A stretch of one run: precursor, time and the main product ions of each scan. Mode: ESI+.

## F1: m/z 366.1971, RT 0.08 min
TALL: 88.1096 279.0803
MEDIUM: 201.0363
SHORT: 223.0982 265.1437

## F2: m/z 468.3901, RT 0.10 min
TALL: 283.1741 468.3865
MEDIUM: 451.3572
SHORT: 88.1155 89.0602 133.0873 177.1101 239.1520 381.2032 408.1740

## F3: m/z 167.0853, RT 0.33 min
TALL: 152.0551 165.0617
MEDIUM: 151.0461
SHORT: 115.0494 128.0575 141.0634 164.0569

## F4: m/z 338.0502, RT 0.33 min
TALL: 177.0435 179.0398
MEDIUM: 71.0389 88.0644 232.0449 283.0503 285.0456
SHORT: 90.0615 124.0385 230.0473 265.0966 302.0243

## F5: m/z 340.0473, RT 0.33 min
TALL: 179.0402 181.0372
MEDIUM: 71.0389 88.0644 90.0610 177.0435 232.0416 285.0427 287.0432
SHORT: 73.0356 196.0683 234.0387 305.1333 323.1504 323.1953 340.0442

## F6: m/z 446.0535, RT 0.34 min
TALL: 176.0684 177.0413 179.0378 285.0430 300.1497 338.0450 340.0435 428.7673 429.2168 429.2721
MEDIUM: 88.0636 181.0842 203.0608 336.0516 407.9017 429.1415 429.2385 429.2831

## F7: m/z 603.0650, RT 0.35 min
TALL: 135.0028 299.0080 520.9705
MEDIUM: 217.0037 238.8813 244.9519 260.9281 262.9242 268.9987 275.0637 438.7979 438.9687 439.0736 460.8409 462.8450 463.0136 482.8948 559.2223

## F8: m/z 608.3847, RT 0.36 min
TALL: 591.3527 608.3821
MEDIUM: 112.8956 114.8915 260.9312 268.9988 276.8972 294.8701 444.1123 444.7043 468.9135 510.2523 526.2410 526.2928 590.2286
SHORT: 510.7714 526.6932 548.0859

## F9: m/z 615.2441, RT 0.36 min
TALL: 286.9705 450.9779 532.9800 615.2405
MEDIUM: 186.9949 202.9704 204.9683 269.0013 284.9748 297.1267 315.1313 368.9749 433.0086 515.0035 516.8320 517.0189 524.2057 597.2364

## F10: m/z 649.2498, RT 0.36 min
TALL: 484.8965 649.2417
MEDIUM: 112.8969 136.9408 207.0129 262.9225 284.9745 292.8785 294.8773 299.1451 300.9499 301.1202 318.9121 485.0525 508.9994 550.9718 588.9479 589.0995

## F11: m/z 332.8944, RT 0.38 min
TALL: 136.9397 234.9168
MEDIUM: 332.8947

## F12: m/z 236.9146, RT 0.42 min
TALL: 136.9405 138.9383 194.0974 236.9138
MEDIUM: 192.0790
SHORT: 176.8718 193.0827

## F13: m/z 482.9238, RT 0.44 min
TALL: 136.9390 138.9373 318.9191 324.9041 422.8813 482.9265
MEDIUM: 160.8992 176.8775 218.9376 220.9395 236.9105 300.9382 302.9376 316.9242 319.0157 385.0478 400.8900 425.1319

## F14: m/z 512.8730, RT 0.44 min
TALL: 234.9148 415.2107 512.8749
MEDIUM: 136.9392 218.9445 267.0786 316.9192 414.2092 414.8849 431.0327 431.2261 453.2208 453.2539
SHORT: 251.1026 332.9323 349.0855 431.0634 431.0795

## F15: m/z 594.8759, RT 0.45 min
TALL: 209.2006 218.9442 316.9201 415.2220 497.2356
MEDIUM: 136.9395 234.9130 297.1300 300.9469 398.9087 409.1677 425.1330 496.9153 583.2220 583.2493 584.2476 584.2587 585.2656

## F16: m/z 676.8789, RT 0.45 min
TALL: 425.1349
MEDIUM: 316.9144 398.2197 496.8818 578.8978 579.1967
SHORT: 136.9376 399.2414 414.2122 480.9339 512.9222 539.0984 616.8729 617.1375

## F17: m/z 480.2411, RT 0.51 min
TALL: 398.2389
MEDIUM: 445.3261 480.2426
SHORT: 221.1475 409.2977 427.3133 463.3457

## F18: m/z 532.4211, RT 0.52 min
TALL: 157.1692 532.4171
MEDIUM: 140.1424
SHORT: 398.2365 472.1325 514.3614

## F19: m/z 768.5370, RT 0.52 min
TALL: 376.2584 393.2850
MEDIUM: 751.5071 768.5330

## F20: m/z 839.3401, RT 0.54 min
TALL: 453.1652 463.3622 464.3652
MEDIUM: 425.1341 839.3326

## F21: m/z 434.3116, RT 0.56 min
TALL: 434.3115
MEDIUM: 59.0642 417.2160
SHORT: 119.0855 120.0895 121.0933 135.0804 136.0840 376.2593 389.1849

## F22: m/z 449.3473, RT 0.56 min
TALL: 449.3464
MEDIUM: 74.0984 376.2583
SHORT: 302.1905 389.1917 395.2944 431.3082 432.2082

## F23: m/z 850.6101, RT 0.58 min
TALL: 475.3630
MEDIUM: 376.2594 850.6194

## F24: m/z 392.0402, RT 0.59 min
TALL: 271.9341 376.2617
MEDIUM: 85.0303 149.0219 149.0348 150.0298 189.1599 225.0581 255.1160 272.1595 283.1075 308.1954 339.2256 357.2155 357.2698 375.2389 375.2559 375.2846

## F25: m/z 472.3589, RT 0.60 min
TALL: 437.3240 455.3295 472.3574
MEDIUM: 293.2471 301.2158 337.2367 401.3090 414.2043 419.3106
SHORT: 187.1525 223.1663 251.2006 263.2360 277.2197 289.2213 295.2260 319.2279 383.2917

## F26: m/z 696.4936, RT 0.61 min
TALL: 321.2540 696.5032
MEDIUM: 248.1607 398.2399 409.1578 410.1641 411.1667 425.1279 426.1394

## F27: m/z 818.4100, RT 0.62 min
TALL: 415.2097 432.2371
MEDIUM: 119.0862 387.1789 404.2046 818.4102
SHORT: 281.1409

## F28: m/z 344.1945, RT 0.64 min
TALL: 59.0634 251.0004 286.1460 327.0089 327.0800 344.1959
MEDIUM: 85.0303 98.9855 174.9906 201.0547 285.2069 291.2338 309.2417
SHORT: 152.0623 153.0714 215.0187 263.2438 327.2474

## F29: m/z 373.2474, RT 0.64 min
TALL: 88.1139 201.0538 286.1437 373.2498
SHORT: 135.0457

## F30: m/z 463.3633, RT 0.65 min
TALL: 88.1141 463.3623
MEDIUM: 376.2595

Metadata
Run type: pooled QC
Dataset: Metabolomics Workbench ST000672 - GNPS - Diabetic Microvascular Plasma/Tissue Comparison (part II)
